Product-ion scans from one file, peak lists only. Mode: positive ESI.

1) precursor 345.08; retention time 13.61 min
peaks = [
    (57.07, 0.074),
    (112.98, 0.013),
    (129.00, 0.022),
    (140.97, 0.033),
    (147.97, 0.023),
    (148.96, 0.100),
    (155.98, 0.037),
    (173.95, 0.053),
    (175.97, 0.035),
    (176.95, 0.762),
    (183.00, 0.013),
    (183.98, 0.139),
    (184.99, 0.665),
    (201.95, 0.062),
    (218.97, 0.012),
    (219.96, 0.844),
    (303.03, 1.000),
    (345.08, 0.542)
]
